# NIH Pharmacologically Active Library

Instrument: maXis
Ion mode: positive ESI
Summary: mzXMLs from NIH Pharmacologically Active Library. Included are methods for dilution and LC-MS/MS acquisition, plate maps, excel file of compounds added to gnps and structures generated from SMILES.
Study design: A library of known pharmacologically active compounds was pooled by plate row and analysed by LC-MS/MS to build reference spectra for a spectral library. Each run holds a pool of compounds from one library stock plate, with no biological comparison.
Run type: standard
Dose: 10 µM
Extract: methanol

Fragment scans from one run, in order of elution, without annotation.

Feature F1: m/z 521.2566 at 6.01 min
# mz  I
61.0487  12
105.0701  34
107.0490  21
133.0658  18
135.0803  100
136.0861  13
143.0702  32
173.0967  15
174.0942  11
285.1465  17

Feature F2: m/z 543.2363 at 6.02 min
# mz  I
98.9995  28
111.0302  30
193.1292  32
196.0945  25
306.9997  25
368.4496  29
398.0763  29
432.3300  26
438.1972  24
543.2393  100

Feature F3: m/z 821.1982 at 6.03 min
# mz  I
331.0504  9
333.0479  9
399.1124  15
401.1138  17
421.0939  100
422.0972  21
423.0899  62
424.0928  14
425.0869  11
439.1054  11

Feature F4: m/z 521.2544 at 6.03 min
# mz  I
81.0857  24
135.0812  100
143.0708  66
162.1058  24
173.0960  37
207.0459  23
243.0491  25
285.1608  23
355.4097  27
415.0650  36

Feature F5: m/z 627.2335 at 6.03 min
# mz  I
207.0202  29
223.1026  29
235.0163  31
271.0262  39
289.0085  32
331.0495  31
413.0339  27
417.0400  29
591.2446  35
627.2324  100

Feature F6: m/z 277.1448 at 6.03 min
# mz  I
76.0982  71
111.9696  71
143.9820  68
144.0441  74
159.9892  88
163.0040  68
181.0008  80
209.9254  75
228.9865  100
231.0199  68

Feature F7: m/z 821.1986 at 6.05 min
# mz  I
399.1123  21
400.1150  10
401.1089  17
402.1145  15
421.0960  100
422.0951  22
423.0927  75
424.0953  13
425.0894  15
439.1045  9

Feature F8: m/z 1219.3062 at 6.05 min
# mz  I
421.0941  100
422.0963  22
423.0911  56
424.0930  16
425.0887  9
439.1056  8
440.1104  2
441.1009  11

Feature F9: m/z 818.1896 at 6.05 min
# mz  I
285.0455  10
331.0508  13
333.0471  14
399.1102  36
400.1163  13
401.1076  19
421.0941  100
422.0967  24
423.0909  40
439.1007  14

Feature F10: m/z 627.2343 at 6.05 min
# mz  I
143.0639  12
255.9562  13
285.0581  14
331.0607  12
384.1076  14
399.1024  16
591.2656  23
592.2620  29
604.0571  13
627.2359  100

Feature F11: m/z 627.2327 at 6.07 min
# mz  I
232.0582  34
392.9892  32
399.0729  30
490.9534  30
493.2714  34
591.2608  34
592.2570  34
593.2313  32
625.3857  42
627.2344  100

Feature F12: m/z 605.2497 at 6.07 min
# mz  I
135.0826  63
143.0712  100
144.0732  40
209.0652  45
251.1641  23
278.1460  22
293.1643  21
302.9569  22
386.4356  24
587.3560  25

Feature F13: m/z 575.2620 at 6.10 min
# mz  I
234.1792  36
257.7198  28
301.1415  100
302.1502  23
333.1073  27
372.9438  21
375.2072  27
448.4590  21
489.4242  23
575.2596  46

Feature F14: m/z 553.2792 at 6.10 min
# mz  I
86.1019  30
143.0682  63
173.0915  100
176.1177  33
191.1094  51
209.1176  28
216.1327  29
286.1054  30
411.1947  35
463.6878  28

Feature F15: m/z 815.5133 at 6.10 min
# mz  I
107.9726  29
124.0870  36
207.0484  22
244.0456  22
315.1852  29
323.0854  31
342.9467  34
575.2825  21
784.5273  24
815.5165  100

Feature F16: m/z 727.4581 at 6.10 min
# mz  I
257.1322  10
277.9302  11
333.1618  10
371.1625  9
392.1885  9
416.2551  10
542.4769  10
641.3273  10
642.3641  12
727.4567  100

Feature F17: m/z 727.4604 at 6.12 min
# mz  I
127.0331  8
155.0667  7
184.1091  8
200.0971  7
204.9802  7
243.1231  7
316.9156  7
363.0327  7
464.2667  7
727.4573  100

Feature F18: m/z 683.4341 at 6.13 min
# mz  I
142.0633  6
184.1281  6
199.1101  6
213.1178  6
301.1383  7
405.1593  7
419.2411  10
557.3059  6
597.3267  9
683.4332  100

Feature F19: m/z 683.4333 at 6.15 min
# mz  I
102.0665  5
137.0694  6
139.0713  6
172.0710  5
186.0886  6
301.1431  9
369.2020  5
550.0642  6
644.8542  6
683.4307  100

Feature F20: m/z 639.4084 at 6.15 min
# mz  I
155.0623  7
155.0759  6
199.0885  6
212.8274  7
246.1552  5
255.0525  7
287.1332  9
542.2222  5
553.2886  12
639.4088  100

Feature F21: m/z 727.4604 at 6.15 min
# mz  I
133.9855  31
167.0485  26
262.1029  32
291.2149  26
371.1741  25
419.2126  28
443.1391  29
444.7243  27
583.0759  27
727.4587  100

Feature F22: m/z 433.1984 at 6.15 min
# mz  I
134.9433  22
176.0121  23
265.0368  20
279.0463  25
303.1683  20
311.2899  100
312.2979  60
313.2943  23
368.9879  19
386.3105  20

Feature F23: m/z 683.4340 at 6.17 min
# mz  I
142.0586  18
184.1064  18
196.1109  15
249.0647  17
299.1479  16
336.0964  16
340.3186  16
562.6547  18
680.4659  19
683.4337  100

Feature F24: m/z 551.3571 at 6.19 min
# mz  I
115.9595  16
140.0706  16
143.0716  17
156.0789  18
213.1338  11
259.1175  11
354.0897  15
359.9940  11
465.2436  20
551.3564  100

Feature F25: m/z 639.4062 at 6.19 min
# mz  I
156.1380  19
207.0514  15
301.1514  22
318.1143  15
318.3949  17
354.1122  14
357.9163  15
535.2007  17
540.8884  14
639.4080  100

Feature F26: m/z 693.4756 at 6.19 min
# mz  I
198.0892  12
301.1859  11
302.0431  13
335.2687  11
375.0147  12
449.1508  11
459.8474  12
526.2963  14
623.6525  12
693.4731  100

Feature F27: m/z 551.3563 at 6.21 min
# mz  I
111.0438  6
139.0724  7
186.0845  9
199.0343  5
215.0904  8
287.1479  5
465.2467  14
466.2619  7
548.4037  6
551.3550  100

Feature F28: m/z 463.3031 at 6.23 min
# mz  I
101.0816  18
111.0392  21
127.0353  18
188.0649  19
191.1123  17
207.9918  18
233.0416  18
315.2032  21
358.9412  17
463.2976  100

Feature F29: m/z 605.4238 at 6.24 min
# mz  I
143.0697  7
173.0986  8
253.9285  9
315.1934  14
365.1861  8
373.7593  9
379.0532  8
504.0134  7
587.5396  8
605.4207  100

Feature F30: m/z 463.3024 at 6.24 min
# mz  I
127.0398  15
234.9780  13
261.1758  14
271.2585  16
316.9227  13
323.0320  13
332.2326  13
337.1562  20
377.1917  14
463.3013  100
